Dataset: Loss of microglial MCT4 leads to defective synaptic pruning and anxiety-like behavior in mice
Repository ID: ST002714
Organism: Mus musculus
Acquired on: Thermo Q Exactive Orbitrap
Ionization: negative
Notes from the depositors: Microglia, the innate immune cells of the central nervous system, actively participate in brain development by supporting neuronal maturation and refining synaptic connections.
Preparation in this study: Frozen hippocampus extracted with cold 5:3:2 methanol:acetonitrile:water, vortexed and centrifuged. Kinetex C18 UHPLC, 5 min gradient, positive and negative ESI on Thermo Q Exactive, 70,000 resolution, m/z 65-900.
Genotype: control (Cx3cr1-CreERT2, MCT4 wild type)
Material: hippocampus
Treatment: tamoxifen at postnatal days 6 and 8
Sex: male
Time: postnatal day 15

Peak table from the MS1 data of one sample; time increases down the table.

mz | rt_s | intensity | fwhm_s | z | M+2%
214.036 | 132 | 5.9e3 | 7 | - | -
417.267 | 132 | 4.7e3 | 7 | - | -
105.019 | 132 | 4.6e3 | 7 | - | -
118.023 | 132 | 4.4e3 | 4 | - | -
110.043 | 132 | 4.2e3 | 6 | - | -
148.038 | 132 | 3.7e3 | 3 | - | -
786.507 | 132 | 3.0e4 | 3 | 1 | -
114.008 | 132 | 8.2e3 | 10 | - | -
191.056 | 132 | 5.0e3 | 10 | - | -
185.154 | 133 | 2.9e4 | 2 | - | -
186.077 | 134 | 4.2e4 | 15 | - | -
297.243 | 134 | 3.5e4 | 3 | - | -
161.082 | 134 | 2.4e4 | 14 | - | -
134.071 | 134 | 2.0e4 | 11 | - | -
174.077 | 134 | 1.6e4 | 12 | - | -
212.093 | 134 | 1.6e4 | 9 | - | -
185.082 | 134 | 1.5e4 | 15 | - | -
211.073 | 134 | 1.3e4 | 10 | - | -
237.089 | 134 | 1.2e4 | 11 | - | -
94.039 | 134 | 1.2e4 | 13 | - | -
239.105 | 134 | 1.1e4 | 9 | - | -
227.104 | 134 | 1.0e4 | 6 | - | -
81.044 | 134 | 9.6e3 | 15 | - | -
187.073 | 134 | 9.5e3 | 10 | - | -
229.084 | 134 | 7.8e3 | 4 | - | -
185.057 | 134 | 7.2e3 | 11 | - | -
122.071 | 134 | 7.0e3 | 4 | - | -
92.032 | 134 | 6.2e3 | 4 | - | -
93.044 | 134 | 5.9e3 | 15 | - | -
225.052 | 134 | 5.8e3 | 14 | - | -
157.051 | 134 | 9.3e4 | 10 | 1 | -
165.040 | 134 | 9.1e4 | 2 | - | -
121.050 | 134 | 8.3e4 | 16 | - | -
159.066 | 134 | 6.3e4 | 11 | - | -
147.066 | 134 | 6.1e4 | 13 | - | -
171.066 | 134 | 5.9e4 | 13 | 1 | -
159.030 | 134 | 5.7e4 | 9 | - | -
145.014 | 134 | 5.2e4 | 12 | - | -
143.035 | 134 | 4.9e4 | 10 | - | -
172.062 | 134 | 4.8e4 | 10 | - | -
155.035 | 134 | 4.4e4 | 9 | - | -
163.061 | 134 | 3.9e4 | 16 | - | -
144.055 | 134 | 3.9e4 | 10 | - | -
158.046 | 134 | 3.8e4 | 4 | - | -
144.019 | 134 | 3.7e4 | 11 | - | -
146.035 | 134 | 3.4e4 | 11 | - | -
142.015 | 134 | 3.3e4 | 9 | - | -
156.030 | 134 | 3.2e4 | 9 | - | -
184.062 | 134 | 3.1e4 | 10 | - | -
182.046 | 134 | 3.1e4 | 8 | - | -
146.071 | 134 | 3.0e4 | 16 | - | -
198.078 | 134 | 3.0e4 | 12 | - | -
130.027 | 134 | 2.7e4 | 10 | - | -
168.030 | 134 | 2.6e4 | 9 | - | -
119.035 | 134 | 2.5e4 | 10 | - | -
173.082 | 134 | 2.4e4 | 17 | - | -
213.089 | 134 | 2.4e4 | 14 | - | -
142.040 | 134 | 2.3e4 | 12 | - | -
169.051 | 134 | 2.2e4 | 12 | - | -
158.035 | 134 | 2.2e4 | 9 | - | -
128.011 | 134 | 2.1e4 | 5 | - | -
200.093 | 134 | 2.1e4 | 14 | - | -
196.062 | 134 | 2.1e4 | 8 | - | -
225.089 | 134 | 2.1e4 | 10 | - | -
144.043 | 134 | 2.1e4 | 9 | - | -
156.055 | 134 | 1.9e4 | 3 | - | -
140.024 | 134 | 1.7e4 | 3 | - | -
172.025 | 134 | 1.6e4 | 10 | - | -
187.061 | 134 | 1.6e4 | 12 | - | -
210.078 | 134 | 1.5e4 | 10 | - | -
129.032 | 134 | 1.5e4 | 10 | - | -
223.073 | 134 | 1.4e4 | 3 | - | -
188.093 | 134 | 1.4e4 | 14 | - | -
166.015 | 134 | 1.4e4 | 3 | - | -
184.025 | 134 | 1.4e4 | 9 | - | -
197.057 | 134 | 1.4e4 | 11 | - | -
185.046 | 134 | 1.2e4 | 11 | - | -
149.009 | 134 | 1.2e4 | 3 | - | -
183.030 | 134 | 1.2e4 | 9 | - | -
212.057 | 134 | 1.2e4 | 12 | - | -
119.060 | 134 | 1.1e4 | 10 | - | -
158.010 | 134 | 1.1e4 | 12 | - | -
162.077 | 134 | 1.0e4 | 13 | - | -
209.057 | 134 | 1.0e4 | 11 | - | -
252.100 | 134 | 1.0e4 | 11 | - | -
190.072 | 134 | 1.0e4 | 4 | - | -
189.041 | 134 | 9.9e3 | 11 | - | -
183.041 | 134 | 9.9e3 | 10 | - | -
199.073 | 134 | 9.7e3 | 15 | - | -
216.088 | 134 | 9.0e3 | 15 | - | -
154.027 | 134 | 9.0e3 | 10 | - | -
169.038 | 134 | 8.8e3 | 8 | - | -
210.041 | 134 | 8.6e3 | 10 | - | -
207.042 | 134 | 8.5e3 | 7 | - | -
195.041 | 134 | 8.4e3 | 11 | - | -
221.057 | 134 | 8.2e3 | 9 | - | -
224.093 | 134 | 8.0e3 | 12 | - | -
201.088 | 134 | 7.9e3 | 23 | - | -
228.088 | 134 | 7.7e3 | 11 | - | -
155.022 | 134 | 7.7e3 | 10 | - | -
172.051 | 134 | 7.7e3 | 7 | - | -
164.082 | 134 | 7.2e3 | 10 | - | -
241.084 | 134 | 6.5e3 | 2 | - | -
251.105 | 134 | 6.4e3 | 11 | - | -
154.040 | 134 | 6.3e3 | 7 | - | -
208.062 | 134 | 6.2e3 | 6 | - | -
226.084 | 134 | 6.1e3 | 3 | - | -
160.038 | 134 | 5.8e3 | 11 | - | -
187.098 | 134 | 5.7e3 | 3 | - | -
129.044 | 134 | 5.1e3 | 16 | - | -
203.057 | 134 | 4.8e3 | 7 | - | -
203.093 | 134 | 4.6e3 | 12 | - | -
237.053 | 134 | 4.4e3 | 6 | - | -
111.055 | 134 | 4.1e3 | 4 | - | -
404.291 | 135 | 1.2e4 | 7 | - | -
481.301 | 135 | 7.1e3 | 16 | - | -
362.284 | 135 | 5.6e3 | 8 | - | -
407.265 | 136 | 7.9e4 | 44 | - | -
341.174 | 136 | 4.6e4 | 21 | - | -
307.194 | 136 | 2.2e4 | 13 | - | -
343.170 | 136 | 2.0e4 | 16 | - | -
405.304 | 136 | 1.8e4 | 29 | 1 | -
180.033 | 136 | 1.3e4 | 7 | - | -
98.172 | 136 | 7.2e3 | 2 | - | -
112.986 | 136 | 7.0e3 | 28 | - | -
389.253 | 136 | 6.3e3 | 43 | - | -
95.282 | 136 | 6.3e3 | 2 | - | -
396.347 | 136 | 5.5e3 | 2 | - | -
375.261 | 136 | 4.5e3 | 7 | - | -
112.998 | 136 | 4.2e3 | 4 | - | -
367.213 | 136 | 3.2e4 | 21 | - | -
838.538 | 136 | 4.1e3 | 3 | - | -
121.028 | 137 | 2.6e4 | 7 | - | -
537.383 | 137 | 3.9e3 | 3 | - | -
103.016 | 138 | 1.3e4 | 5 | - | -
403.288 | 138 | 5.0e4 | 27 | - | -
427.181 | 138 | 6.6e3 | 11 | - | -
539.325 | 138 | 5.5e3 | 32 | - | -
466.309 | 138 | 5.3e3 | 29 | - | -
225.113 | 138 | 4.9e3 | 33 | - | -
113.034 | 138 | 4.5e3 | 18 | - | -
141.019 | 139 | 6.9e4 | 3 | - | -
119.024 | 139 | 2.5e4 | 3 | - | -
299.259 | 139 | 2.1e4 | 3 | - | -
182.046 | 139 | 1.8e4 | 3 | - | -
168.030 | 139 | 1.3e4 | 10 | - | -
128.011 | 139 | 1.3e4 | 2 | - | -
183.030 | 139 | 9.6e3 | 11 | - | -
129.032 | 139 | 7.8e3 | 2 | - | -
185.057 | 139 | 7.3e3 | 2 | - | -
212.057 | 139 | 5.2e3 | 14 | - | -
297.047 | 139 | 7.1e4 | 2 | - | -
297.243 | 139 | 2.7e4 | 5 | - | -
160.025 | 140 | 1.1e4 | 3 | - | -
390.301 | 140 | 2.4e4 | 7 | - | -
701.538 | 140 | 7.0e3 | 10 | - | -
612.384 | 140 | 6.1e3 | 17 | - | -
331.139 | 140 | 5.6e3 | 36 | - | -
425.185 | 141 | 7.4e4 | 16 | 1 | -
470.260 | 141 | 6.2e4 | 3 | 1 | -
387.293 | 141 | 4.5e4 | 29 | 1 | 93
121.028 | 141 | 4.1e4 | 22 | - | -
587.338 | 141 | 3.6e4 | 3 | 1 | 44
449.294 | 141 | 3.1e4 | 14 | 1 | -
361.278 | 141 | 3.0e4 | 25 | 1 | -
124.006 | 141 | 2.7e4 | 23 | - | -
403.324 | 141 | 2.3e4 | 46 | - | -
408.268 | 141 | 2.2e4 | 36 | - | -
97.328 | 141 | 1.8e4 | 70 | - | -
363.184 | 141 | 1.6e4 | 11 | - | -
423.271 | 141 | 1.3e4 | 17 | - | -
677.549 | 141 | 1.3e4 | 4 | 1 | -
390.338 | 141 | 1.0e4 | 8 | - | -
525.200 | 141 | 9.3e3 | 5 | - | -
536.406 | 141 | 8.9e3 | 10 | - | -
641.570 | 141 | 8.7e3 | 8 | - | -
256.236 | 141 | 8.3e3 | 17 | - | -
614.357 | 141 | 8.1e3 | 6 | - | -
368.218 | 141 | 7.6e3 | 11 | - | -
521.219 | 141 | 7.5e3 | 17 | - | -
611.328 | 141 | 7.4e3 | 52 | - | -
282.252 | 141 | 7.3e3 | 32 | - | -
379.244 | 141 | 7.1e3 | 16 | - | -
509.260 | 141 | 6.9e3 | 9 | - | -
330.292 | 141 | 6.2e3 | 3 | - | -
381.260 | 141 | 5.9e3 | 14 | - | -
169.086 | 141 | 5.7e3 | 39 | - | -
405.285 | 141 | 5.5e3 | 6 | - | -
106.043 | 141 | 5.4e3 | 3 | - | -
137.023 | 141 | 5.2e3 | 6 | - | -
115.075 | 141 | 5.1e3 | 8 | - | -
300.262 | 141 | 5.1e3 | 3 | - | -
97.578 | 141 | 5.0e3 | 39 | - | -
779.515 | 141 | 4.5e3 | 7 | - | -
271.118 | 141 | 4.4e3 | 6 | - | -
199.097 | 141 | 4.3e3 | 6 | - | -
129.091 | 141 | 4.3e3 | 5 | - | -
844.606 | 141 | 4.2e3 | 3 | - | -
155.070 | 141 | 4.0e3 | 4 | - | -
235.973 | 141 | 3.7e3 | 7 | - | -
